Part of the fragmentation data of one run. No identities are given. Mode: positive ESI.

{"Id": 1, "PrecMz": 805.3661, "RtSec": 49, "masses": [437.1927,805.3656,391.1628], "heights": [999,339,112]}

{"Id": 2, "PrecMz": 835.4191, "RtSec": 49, "masses": [421.2157,437.1932,421.1623], "heights": [999,722,41]}

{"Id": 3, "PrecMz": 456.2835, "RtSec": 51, "masses": [456.2831,88.1136,59.0632,156.1370], "heights": [999,437,38,24]}

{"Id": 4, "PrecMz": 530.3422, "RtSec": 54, "masses": [530.3452,474.1486,88.1137,132.1370,473.1435,410.1772,74.0998,102.1276,327.2034,409.1790,409.1647,115.0932,116.1094], "heights": [999,226,179,40,40,27,22,17,16,12,10,10,10]}

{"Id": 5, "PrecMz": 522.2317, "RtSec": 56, "masses": [449.1469,393.0839,505.2166,337.0228,260.9899], "heights": [999,363,209,110,48]}

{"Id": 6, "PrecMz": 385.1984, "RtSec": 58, "masses": [133.0638,251.1271,385.1960,235.1309,367.1857], "heights": [999,496,145,72,40]}

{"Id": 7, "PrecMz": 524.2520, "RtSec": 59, "masses": [451.1628,395.1017,331.1318,507.2222,387.1903,377.0891,433.1522], "heights": [999,387,133,78,62,60,55]}

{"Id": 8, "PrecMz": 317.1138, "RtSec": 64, "masses": [317.1130,282.2507,300.2593,256.9635,246.2291,264.2391,281.2487,196.9493,236.2477,254.2471,123.1152,69.0712], "heights": [999,397,210,122,75,57,39,29,28,20,16,16]}

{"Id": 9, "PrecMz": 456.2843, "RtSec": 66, "masses": [456.2847,156.1379,88.1133,59.0637,397.2007,396.2470,119.0900,263.1257,98.0988,439.3207,439.3458,60.0837,439.2300,337.1983,344.9441,60.0668,239.1452], "heights": [999,140,99,78,33,20,17,17,16,15,13,9,9,8,8,8,7]}

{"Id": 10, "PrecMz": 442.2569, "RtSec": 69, "masses": [397.1998,442.2561,263.1273,119.0843,135.0816,207.1010], "heights": [999,455,219,87,66,56]}

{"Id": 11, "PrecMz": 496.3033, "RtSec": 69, "masses": [100.1132,397.1983,184.0722,478.3164,263.1284,185.0767,186.0793,83.0866,104.1084,119.0862], "heights": [999,398,285,187,175,105,90,74,65,51]}

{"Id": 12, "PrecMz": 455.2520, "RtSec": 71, "masses": [455.2494,59.0634,119.0850], "heights": [999,605,47]}

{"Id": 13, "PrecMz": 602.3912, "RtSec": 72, "masses": [544.3366,602.3889,184.0728,526.3247], "heights": [999,144,133,60]}

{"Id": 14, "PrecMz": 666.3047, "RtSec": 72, "masses": [666.3019,606.2828,367.1912,550.2585,503.1838,520.3395,104.1079,547.2108], "heights": [999,321,103,74,45,32,24,23]}

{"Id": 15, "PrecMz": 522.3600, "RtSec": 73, "masses": [184.0732,504.3333,185.0763,186.0776,104.1082,105.1121,125.0000], "heights": [999,516,486,321,184,63,54]}

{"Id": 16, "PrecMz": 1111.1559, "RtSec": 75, "masses": [1111.1536,566.3152,567.3229,591.3181,568.3365,542.3179,543.3278,1088.6984,1087.6564,590.3202,508.2552,544.3319,1085.6442,1107.6334,1061.6418,544.3530,507.2434,1086.6520,483.2331,532.2570,545.3338,484.2473], "heights": [999,48,38,30,29,27,21,21,20,17,16,15,15,14,14,14,12,12,12,10,10,10]}

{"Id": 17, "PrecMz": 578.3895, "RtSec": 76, "masses": [520.3377,578.3895,184.0736,502.3273], "heights": [999,144,129,62]}

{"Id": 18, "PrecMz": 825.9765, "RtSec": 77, "masses": [808.8158,566.3180,542.3168,825.9835,507.2434,483.2432,590.3160,394.9095,396.9093,284.9421], "heights": [999,891,585,471,218,141,105,65,56,50]}

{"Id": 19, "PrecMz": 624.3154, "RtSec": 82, "masses": [624.3163,542.3184,483.2469,461.2004,564.2966,566.3193,507.2465,262.0806,104.1068,521.2053], "heights": [999,680,300,208,116,92,66,31,31,30]}

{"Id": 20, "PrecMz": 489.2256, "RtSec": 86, "masses": [489.2286,59.0634,105.0709,416.2122,409.3704,369.1789,392.3447,429.1277,211.0599,249.1090,472.2798,181.0495,472.3462,429.2242,267.1667,129.0559,229.0795,119.0525,119.0869,431.1710,409.1676,100.1077], "heights": [999,207,152,73,69,69,54,53,52,38,33,32,30,28,25,15,15,15,15,14,14,14]}

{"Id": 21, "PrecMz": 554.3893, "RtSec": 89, "masses": [496.3378,184.0730,554.3912,478.3276], "heights": [999,208,146,73]}

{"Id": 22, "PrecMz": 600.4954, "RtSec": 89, "masses": [415.2528,133.0860,177.1118,583.4389,518.3182,89.0614,221.1379,371.2271,327.2017], "heights": [999,259,159,156,115,104,54,52,40]}

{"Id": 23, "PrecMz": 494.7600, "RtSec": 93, "masses": [184.0687,229.0016,183.0476,104.1083,473.2586,435.1727,88.1165], "heights": [999,557,374,282,200,192,130]}

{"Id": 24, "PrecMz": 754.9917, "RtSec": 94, "masses": [518.3195,496.3371,754.9855,459.2478,184.0730,478.3259,104.1089], "heights": [999,823,661,235,83,65,54]}

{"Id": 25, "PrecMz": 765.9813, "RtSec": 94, "masses": [518.3189,459.2436,765.9828], "heights": [999,262,259]}

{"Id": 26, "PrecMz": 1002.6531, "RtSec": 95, "masses": [1002.6512,991.6671,496.3381,518.3184,754.9801,510.3529], "heights": [999,175,50,29,10,8]}

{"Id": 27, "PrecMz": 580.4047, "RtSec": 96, "masses": [522.3541,184.0724,504.3457], "heights": [999,275,55]}

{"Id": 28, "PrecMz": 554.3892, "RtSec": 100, "masses": [496.3380,554.3909,184.0733,478.3272], "heights": [999,140,129,76]}

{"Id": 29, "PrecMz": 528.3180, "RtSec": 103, "masses": [469.2876,528.3137,104.1076,339.2867,425.2591,498.7834,504.3402,161.0179], "heights": [999,387,133,110,100,46,43,41]}

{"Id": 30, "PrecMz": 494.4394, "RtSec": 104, "masses": [494.4412,88.1130,477.2140,184.0721,477.3034,435.1628,379.1180,452.1518,229.0071,104.1090], "heights": [999,424,73,56,33,32,30,26,22,19]}

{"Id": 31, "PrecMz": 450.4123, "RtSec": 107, "masses": [450.4139,88.1138,433.1540,433.2135], "heights": [999,807,126,52]}

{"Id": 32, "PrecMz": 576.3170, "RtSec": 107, "masses": [576.3182,477.2116,435.1670,229.0006,518.3157,559.2971,100.1133,515.1675,559.3777,520.3272,459.2477,379.1110,183.0405,417.1648,119.0871,59.0618,102.1313,86.0980,165.0274], "heights": [999,467,429,152,138,85,56,55,52,50,49,42,34,30,26,26,23,20,19]}

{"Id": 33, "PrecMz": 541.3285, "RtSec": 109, "masses": [541.3282,219.1749,504.3427,104.1066,184.0736,393.1623,457.1998,481.1805,511.7869,163.1117,483.3664,524.3201,481.2361,321.2090,185.0783,482.3578,524.3380,504.2800,483.3426,445.1897,369.1886,523.3401], "heights": [999,240,82,81,65,61,45,42,40,37,36,36,28,23,21,19,18,18,16,15,14,14]}

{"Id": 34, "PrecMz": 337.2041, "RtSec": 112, "masses": [320.2902,151.0954,319.1930,152.1001,89.0606,279.0928,170.9933,90.0646,133.0859,319.2587,302.2972,59.0628,185.0106,225.0416,84.0843,156.9781,134.0905,169.1586,83.0841], "heights": [999,959,709,480,291,107,90,82,72,63,62,62,59,59,51,51,49,45,43]}

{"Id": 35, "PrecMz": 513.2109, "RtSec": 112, "masses": [457.1507,513.2135], "heights": [999,363]}

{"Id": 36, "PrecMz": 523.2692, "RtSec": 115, "masses": [523.2668,184.0732,505.3427,59.0631,185.0762,104.1086,521.7026,446.2820,340.2897,124.9992], "heights": [999,926,559,289,261,217,53,45,44,42]}

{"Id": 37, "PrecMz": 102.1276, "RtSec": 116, "masses": [102.1292,60.0479,60.0842,58.0685], "heights": [999,445,321,19]}

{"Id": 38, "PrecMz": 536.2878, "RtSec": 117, "masses": [435.1674,229.0023,491.2287,536.2916,184.0721,183.0419,379.1010], "heights": [999,279,265,240,135,93,83]}

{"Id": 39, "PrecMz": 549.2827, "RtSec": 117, "masses": [532.2719,59.0628,490.2394,184.0726,119.0856,531.3603,104.1081,489.2209,120.0892,185.0763,435.1630,398.2021,263.1269,412.1791,377.0885], "heights": [999,310,269,262,201,168,121,109,72,67,61,58,55,52,46]}

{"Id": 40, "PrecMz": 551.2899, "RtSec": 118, "masses": [534.2892,532.3312,119.0878,492.2455,436.1749,549.5762,59.0646,135.0810,533.3045,533.3478,120.0907,511.2706,491.2245,229.0046,435.1665,492.2273,491.2402,473.2601,238.1615,473.2787,184.0744,237.1596], "heights": [999,445,238,234,205,167,157,148,147,147,142,133,123,114,106,106,106,95,79,78,74,73]}

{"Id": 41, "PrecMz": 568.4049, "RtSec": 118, "masses": [510.3530,184.0733,568.4054,492.3429], "heights": [999,148,132,73]}

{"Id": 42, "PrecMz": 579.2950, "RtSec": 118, "masses": [579.2935,88.1122,465.1820,534.2886,59.0635,89.1175,521.3542,492.2417,436.1693,548.3047,577.4485,435.1646,259.0146,237.1637,133.0649,520.3268,400.2180,229.0060,549.3000,534.3224,521.3381,519.2495], "heights": [999,425,125,125,122,106,85,84,78,74,57,45,41,36,36,36,31,29,28,27,27,27]}

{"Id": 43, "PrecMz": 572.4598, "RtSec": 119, "masses": [572.4617,373.2319,372.2299,555.4324,371.2289,133.0865,89.0609,456.1369,512.1959,177.1116,134.0903,513.2858,178.1141,512.2732,329.2048,285.1760,555.4599,531.1655,135.0899,179.1160,221.1358,328.2057], "heights": [999,147,117,48,42,40,30,26,20,19,17,15,13,10,10,9,9,8,8,8,8,7]}

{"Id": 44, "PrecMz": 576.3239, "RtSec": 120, "masses": [576.3243,531.2717,88.1137,119.0857,397.2002,263.1275,133.0643,411.1779,307.1188], "heights": [999,343,210,138,54,45,36,29,17]}

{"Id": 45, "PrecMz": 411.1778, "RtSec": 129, "masses": [411.1768,310.1690,133.0650,327.0786,351.1946,369.1241,308.1518,295.1925,277.1074,243.0983,351.2203], "heights": [999,805,404,290,200,168,80,48,40,36,36]}

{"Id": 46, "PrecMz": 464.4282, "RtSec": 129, "masses": [464.4290,88.1133,292.2977,171.1370,446.3060,372.1096], "heights": [999,667,68,36,35,27]}

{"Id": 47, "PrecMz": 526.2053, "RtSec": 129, "masses": [509.1847,184.0731,185.0764,186.0781,453.1237,508.3637,526.2098,327.2010,124.9992,223.0514], "heights": [999,991,471,301,131,128,88,59,51,45]}

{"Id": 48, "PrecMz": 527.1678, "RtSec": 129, "masses": [527.1695,510.1840,184.0737,186.0779,457.1505,185.0770,471.1080,509.3702,187.0802,454.1218,510.4077,327.1971,328.2041], "heights": [999,326,130,95,83,77,41,25,24,23,17,15,14]}

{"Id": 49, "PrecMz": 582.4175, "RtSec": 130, "masses": [524.3707,184.0735,582.4222], "heights": [999,340,160]}

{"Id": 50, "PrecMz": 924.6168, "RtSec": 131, "masses": [394.3518,377.3245,195.1223,924.6188,531.2737,546.3515], "heights": [999,725,328,215,49,48]}

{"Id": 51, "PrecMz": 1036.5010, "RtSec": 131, "masses": [531.2737,1036.5082,548.2983,397.1987,547.2664], "heights": [999,513,450,55,48]}

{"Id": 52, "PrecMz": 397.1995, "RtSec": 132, "masses": [397.1965,119.0846,296.1978,295.1919,263.1284,356.2256,315.1630,197.1298,133.0655,135.0755,196.1240,107.0889,337.2102,279.2173,91.0591,352.3160,356.1879,175.0076,337.1824,263.1142,296.1555,199.1122], "heights": [999,538,526,170,139,137,115,105,92,71,64,55,54,53,53,52,41,36,36,35,30,25]}

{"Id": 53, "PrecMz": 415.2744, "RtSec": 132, "masses": [295.1934,415.2792,355.2158,355.2487], "heights": [999,205,142,49]}

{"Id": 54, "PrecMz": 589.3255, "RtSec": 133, "masses": [589.3215,59.0634,531.2694,587.4526], "heights": [999,220,17,11]}

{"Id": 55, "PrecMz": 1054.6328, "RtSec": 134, "masses": [524.3674,1054.6288,184.0720], "heights": [999,167,50]}

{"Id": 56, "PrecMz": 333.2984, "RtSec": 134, "masses": [151.0955,89.0623,133.0909,316.2564,315.3076,315.2487,150.0649,59.0611,92.0545,315.1973,89.0748,67.0535], "heights": [999,171,131,124,124,93,85,80,67,62,49,43]}

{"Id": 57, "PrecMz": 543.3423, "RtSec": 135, "masses": [543.3417,506.3594,104.1068,513.8032,341.3020,506.2946,240.0980,459.2211,316.9471,503.2376,162.9471,184.0731,447.2206,242.9131,260.9196,296.0645,504.7969,86.0975,447.2864,373.1983,328.1978,323.2303], "heights": [999,100,73,55,42,28,26,25,11,11,10,9,9,9,9,9,8,8,8,7,6,6]}

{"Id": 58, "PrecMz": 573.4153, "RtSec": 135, "masses": [573.4151,453.1832,514.2986,543.3406,554.3305,317.1813,513.2483,546.3380,555.3444,487.2846,513.2973,546.3563], "heights": [999,461,78,68,60,35,32,30,30,28,26,22]}

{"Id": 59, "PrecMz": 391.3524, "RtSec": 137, "masses": [149.0229,391.3506,167.0337,279.1561,59.0634,331.1461], "heights": [999,164,131,77,69,40]}

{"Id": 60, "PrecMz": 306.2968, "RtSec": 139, "masses": [107.0714,289.2732,306.3003,89.0609,88.1106,113.0604], "heights": [999,628,367,359,65,41]}

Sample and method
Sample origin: Rattus norvegicus
Strain: low capacity runner (LCR)
Sex: Male
Treatment: untrained control
Method: RP LC-QTOF
Material: plasma
Time: 126 week of age
Project: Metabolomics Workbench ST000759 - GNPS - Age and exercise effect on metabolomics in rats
